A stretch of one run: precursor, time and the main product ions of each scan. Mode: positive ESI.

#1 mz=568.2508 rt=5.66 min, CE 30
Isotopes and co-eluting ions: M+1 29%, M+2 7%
{"ms2": {"112.051": 1000}}

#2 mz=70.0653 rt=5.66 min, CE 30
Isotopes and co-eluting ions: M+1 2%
{"ms2": {"70.065": 1000, "68.050": 21}}

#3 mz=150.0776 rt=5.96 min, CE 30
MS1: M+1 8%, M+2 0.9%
{"ms2": {"150.078": 1000, "150.055": 10, "150.106": 8, "150.100": 6}}

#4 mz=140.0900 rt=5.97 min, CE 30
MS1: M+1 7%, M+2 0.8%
{"ms2": {"140.090": 1000, "97.084": 69, "113.079": 21, "96.044": 6, "70.065": 6}}

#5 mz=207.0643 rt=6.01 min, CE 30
{"ms2": {"130.065": 1000, "174.037": 350, "173.030": 121, "190.056": 107, "175.039": 103, "162.037": 97, "71.990": 91, "156.068": 70, "147.044": 49, "117.057": 49, "119.049": 45, "189.048": 38, "149.030": 34}}

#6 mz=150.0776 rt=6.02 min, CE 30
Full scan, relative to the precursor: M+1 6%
{"ms2": {"150.078": 1000, "68.050": 6}}

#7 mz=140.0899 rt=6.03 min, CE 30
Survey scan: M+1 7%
{"ms2": {"140.090": 1000, "97.084": 67, "113.079": 19, "95.069": 7}}

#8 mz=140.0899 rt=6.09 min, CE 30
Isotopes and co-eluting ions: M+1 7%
{"ms2": {"140.090": 1000, "97.084": 67, "113.079": 18}}

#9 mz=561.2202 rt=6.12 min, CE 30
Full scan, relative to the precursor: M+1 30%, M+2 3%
{"ms2": {"60.056": 1000}}

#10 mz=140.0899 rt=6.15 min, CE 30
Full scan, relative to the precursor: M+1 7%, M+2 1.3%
{"ms2": {"140.090": 1000, "97.084": 70, "113.079": 21}}

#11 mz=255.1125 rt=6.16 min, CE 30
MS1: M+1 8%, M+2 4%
{"ms2": {"60.056": 1000, "124.039": 22}}

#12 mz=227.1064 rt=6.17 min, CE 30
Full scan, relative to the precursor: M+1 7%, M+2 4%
{"ms2": {"196.064": 1000}}

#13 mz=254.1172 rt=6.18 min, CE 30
{"ms2": {"59.061": 1000}}

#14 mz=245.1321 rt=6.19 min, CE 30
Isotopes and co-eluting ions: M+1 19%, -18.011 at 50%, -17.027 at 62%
{"ms2": {"142.032": 1000, "245.131": 383, "182.117": 248, "88.888": 235}}

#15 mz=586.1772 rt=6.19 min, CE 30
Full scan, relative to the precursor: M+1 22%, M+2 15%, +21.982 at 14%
{"ms2": {"196.064": 1000, "391.120": 52}}

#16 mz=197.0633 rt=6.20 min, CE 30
{"ms2": {"197.067": 1000, "101.079": 54, "115.095": 25, "100.076": 20, "153.041": 9}}

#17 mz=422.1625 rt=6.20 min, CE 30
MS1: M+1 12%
{"ms2": {"196.064": 1000, "227.107": 103}}

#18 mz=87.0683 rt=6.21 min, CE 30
{"ms2": {"70.065": 1000, "65.792": 678, "55.637": 599}}

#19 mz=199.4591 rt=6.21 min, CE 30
{"ms2": {"101.079": 1000, "115.095": 516, "100.076": 305, "155.037": 170, "71.068": 97, "110.007": 94}}

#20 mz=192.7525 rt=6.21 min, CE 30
{"ms2": {"161.060": 1000, "53.333": 573, "138.374": 545, "102.606": 537, "62.441": 505, "70.634": 482, "112.291": 475}}

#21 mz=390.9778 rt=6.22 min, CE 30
{"ms2": {"196.064": 1000}}

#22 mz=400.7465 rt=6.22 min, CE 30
{"ms2": {"214.004": 1000, "123.567": 166, "114.105": 161, "235.783": 154, "85.169": 148, "149.778": 133}}

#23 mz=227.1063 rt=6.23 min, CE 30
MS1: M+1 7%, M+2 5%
{"ms2": {"196.064": 1000}}

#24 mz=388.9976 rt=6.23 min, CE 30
{"ms2": {"194.154": 1000, "196.063": 221, "227.977": 112, "119.956": 112}}

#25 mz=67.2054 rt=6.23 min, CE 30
{"ms2": {"63.368": 1000, "54.153": 969, "64.132": 949, "52.518": 932, "53.482": 923, "55.251": 912, "60.711": 902, "62.257": 889, "64.427": 882, "56.956": 871, "59.274": 856, "55.046": 853, "52.843": 848, "50.178": 840, "60.415": 838, "54.429": 830, "60.987": 824, "50.771": 816}}

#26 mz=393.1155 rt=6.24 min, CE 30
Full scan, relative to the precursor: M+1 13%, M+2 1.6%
{"ms2": {"196.064": 1000, "198.059": 785, "197.067": 108}}

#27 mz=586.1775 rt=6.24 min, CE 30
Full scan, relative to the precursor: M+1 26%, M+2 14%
{"ms2": {"196.064": 1000, "391.121": 46}}

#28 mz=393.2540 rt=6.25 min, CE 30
{"ms2": {"196.064": 1000, "198.059": 816, "197.067": 109}}

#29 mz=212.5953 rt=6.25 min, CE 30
{"ms2": {"196.064": 1000, "178.260": 124, "177.122": 120, "190.563": 117}}

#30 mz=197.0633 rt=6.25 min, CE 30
{"ms2": {"197.067": 1000, "101.079": 54, "115.095": 26, "100.076": 19, "153.041": 10}}

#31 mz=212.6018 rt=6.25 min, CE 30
{"ms2": {"196.064": 1000, "200.867": 91, "88.638": 91, "96.507": 87, "65.432": 87, "62.382": 85, "149.300": 84, "59.432": 83, "62.460": 82, "56.847": 80, "66.910": 80, "63.165": 78, "176.454": 78, "63.806": 74}}

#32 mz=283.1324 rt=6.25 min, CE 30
{"ms2": {"88.076": 1000, "196.064": 430, "283.133": 29}}

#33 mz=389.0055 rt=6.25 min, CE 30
{"ms2": {"194.154": 1000, "194.049": 158, "196.063": 157, "219.109": 111}}

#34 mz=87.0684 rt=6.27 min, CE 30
{"ms2": {"50.176": 1000, "81.004": 903, "61.263": 881, "68.645": 871, "66.159": 831, "62.764": 783}}

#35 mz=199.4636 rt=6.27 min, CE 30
{"ms2": {"101.079": 1000, "115.095": 520, "100.076": 306, "155.037": 149, "71.069": 106, "110.007": 86}}

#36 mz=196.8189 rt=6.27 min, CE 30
{"ms2": {"101.079": 1000, "115.095": 483, "100.076": 365, "153.041": 155, "152.038": 117}}

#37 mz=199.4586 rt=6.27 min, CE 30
{"ms2": {"101.079": 1000, "115.095": 510, "100.076": 295, "155.037": 131, "71.069": 119, "110.007": 90, "154.033": 78}}

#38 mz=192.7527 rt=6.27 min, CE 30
{"ms2": {"176.330": 1000, "90.021": 928, "108.424": 772}}

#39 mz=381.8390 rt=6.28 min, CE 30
{"ms2": {"213.813": 1000, "293.613": 169, "238.171": 154, "224.664": 153, "204.698": 152, "67.910": 150, "102.403": 146}}

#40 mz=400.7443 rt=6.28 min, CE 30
{"ms2": {"217.235": 1000, "191.363": 345, "238.939": 325, "160.466": 307, "286.892": 297, "136.671": 281, "73.316": 278}}

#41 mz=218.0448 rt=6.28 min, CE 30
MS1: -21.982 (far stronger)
{"ms2": {"218.046": 1000, "114.091": 21, "145.001": 8, "161.823": 6}}

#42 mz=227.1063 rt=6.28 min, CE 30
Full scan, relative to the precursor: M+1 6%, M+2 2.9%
{"ms2": {"196.064": 1000}}

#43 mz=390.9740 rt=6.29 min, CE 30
{"ms2": {"196.064": 1000}}

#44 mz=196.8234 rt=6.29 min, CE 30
{"ms2": {"101.079": 1000, "115.095": 462, "100.076": 371, "153.041": 192, "108.011": 105}}

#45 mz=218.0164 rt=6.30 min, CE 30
{"ms2": {"114.091": 1000}}

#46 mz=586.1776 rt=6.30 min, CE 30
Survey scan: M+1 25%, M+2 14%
{"ms2": {"196.064": 1000, "391.121": 76, "212.887": 30}}

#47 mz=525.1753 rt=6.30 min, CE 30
{"ms2": {"168.066": 1000, "150.055": 753, "330.119": 95}}

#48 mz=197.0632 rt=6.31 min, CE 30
{"ms2": {"197.067": 1000, "101.079": 51, "115.095": 24, "100.076": 19, "153.041": 8}}

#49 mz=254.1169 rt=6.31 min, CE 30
{"ms2": {"59.061": 1000}}

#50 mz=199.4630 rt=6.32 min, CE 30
{"ms2": {"101.079": 1000, "115.095": 484, "100.076": 319, "155.036": 120, "71.068": 98, "110.007": 85, "154.033": 75}}

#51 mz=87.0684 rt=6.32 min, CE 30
{"ms2": {"70.065": 1000, "66.871": 207, "66.186": 186, "69.071": 178}}

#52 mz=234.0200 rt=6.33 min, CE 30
{"ms2": {"234.020": 1000, "218.070": 9}}

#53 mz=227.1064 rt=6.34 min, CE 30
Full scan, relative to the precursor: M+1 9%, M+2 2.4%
{"ms2": {"196.064": 1000}}

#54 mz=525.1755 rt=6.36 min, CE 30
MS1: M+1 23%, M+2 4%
{"ms2": {"168.066": 1000, "150.055": 818, "330.119": 67}}

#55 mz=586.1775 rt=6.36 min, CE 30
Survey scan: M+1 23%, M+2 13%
{"ms2": {"196.064": 1000, "391.120": 76, "212.987": 25}}

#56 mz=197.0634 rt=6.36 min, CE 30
{"ms2": {"197.067": 1000, "101.079": 49, "115.095": 22, "100.076": 19, "153.041": 8}}

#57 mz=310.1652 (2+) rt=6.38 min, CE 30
{"ms2": {"251.092": 1000, "310.165": 798, "332.126": 389, "114.565": 120, "59.073": 117, "126.068": 110, "252.095": 78, "144.102": 68, "333.129": 51, "58.065": 50, "92.552": 47, "229.131": 45, "207.066": 40, "185.141": 33, "170.057": 31, "175.039": 27}}

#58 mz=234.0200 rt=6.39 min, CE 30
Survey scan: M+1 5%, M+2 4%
{"ms2": {"234.020": 1000, "214.294": 29}}

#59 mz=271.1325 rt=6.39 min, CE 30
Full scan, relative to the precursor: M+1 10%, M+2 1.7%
{"ms2": {"196.064": 1000, "76.076": 923, "58.065": 237}}

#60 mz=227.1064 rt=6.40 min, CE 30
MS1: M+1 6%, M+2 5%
{"ms2": {"196.064": 1000}}

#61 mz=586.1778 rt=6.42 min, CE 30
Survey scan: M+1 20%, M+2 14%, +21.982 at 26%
{"ms2": {"196.064": 1000, "391.122": 65}}

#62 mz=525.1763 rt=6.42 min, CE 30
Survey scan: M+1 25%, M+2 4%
{"ms2": {"168.066": 1000, "150.055": 629, "330.119": 116}}

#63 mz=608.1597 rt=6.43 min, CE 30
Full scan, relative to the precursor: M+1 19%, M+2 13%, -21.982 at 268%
{"ms2": {"218.046": 1000, "413.103": 76}}

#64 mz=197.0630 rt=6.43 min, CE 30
{"ms2": {"197.067": 1000, "101.079": 50, "115.095": 25, "100.076": 21, "153.042": 7}}

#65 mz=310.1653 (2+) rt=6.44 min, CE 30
{"ms2": {"310.165": 1000, "251.092": 666, "332.126": 562, "59.073": 165, "126.068": 161, "114.565": 154, "144.102": 109, "58.066": 87, "92.552": 73, "333.130": 71, "229.131": 62, "170.057": 56, "185.141": 52, "252.096": 49, "213.682": 29, "207.066": 25, "175.039": 16}}

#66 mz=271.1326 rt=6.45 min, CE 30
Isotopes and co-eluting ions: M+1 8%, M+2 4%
{"ms2": {"196.064": 1000, "76.076": 910, "58.065": 207}}

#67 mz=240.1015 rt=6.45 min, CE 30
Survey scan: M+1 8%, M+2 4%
{"ms2": {"196.064": 1000, "240.103": 353, "196.043": 21}}

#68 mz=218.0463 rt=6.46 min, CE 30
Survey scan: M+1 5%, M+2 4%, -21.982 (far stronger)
{"ms2": {"218.046": 1000, "114.092": 25}}

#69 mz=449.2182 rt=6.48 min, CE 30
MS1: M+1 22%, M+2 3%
{"ms2": {"254.161": 1000, "195.113": 211, "194.129": 33, "237.135": 23}}

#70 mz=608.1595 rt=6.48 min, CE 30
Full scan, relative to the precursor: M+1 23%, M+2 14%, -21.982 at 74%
{"ms2": {"218.046": 1000, "413.103": 93}}

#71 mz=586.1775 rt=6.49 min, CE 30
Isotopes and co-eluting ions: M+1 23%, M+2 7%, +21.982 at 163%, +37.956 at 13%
{"ms2": {"196.064": 1000, "391.121": 70}}

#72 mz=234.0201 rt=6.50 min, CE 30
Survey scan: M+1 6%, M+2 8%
{"ms2": {"234.020": 1000, "218.397": 10}}

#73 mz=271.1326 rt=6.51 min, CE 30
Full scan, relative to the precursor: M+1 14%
{"ms2": {"76.076": 1000, "196.064": 935, "58.066": 154, "271.133": 26}}

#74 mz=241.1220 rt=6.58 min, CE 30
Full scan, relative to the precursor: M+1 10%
{"ms2": {"196.064": 1000, "241.119": 69}}

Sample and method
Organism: Arabidopsis thaliana
Instrument: Thermo Q Exactive HF hybrid Orbitrap
Sample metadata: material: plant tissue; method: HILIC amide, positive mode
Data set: Arabidopsis Nit1 knockout metabolomics
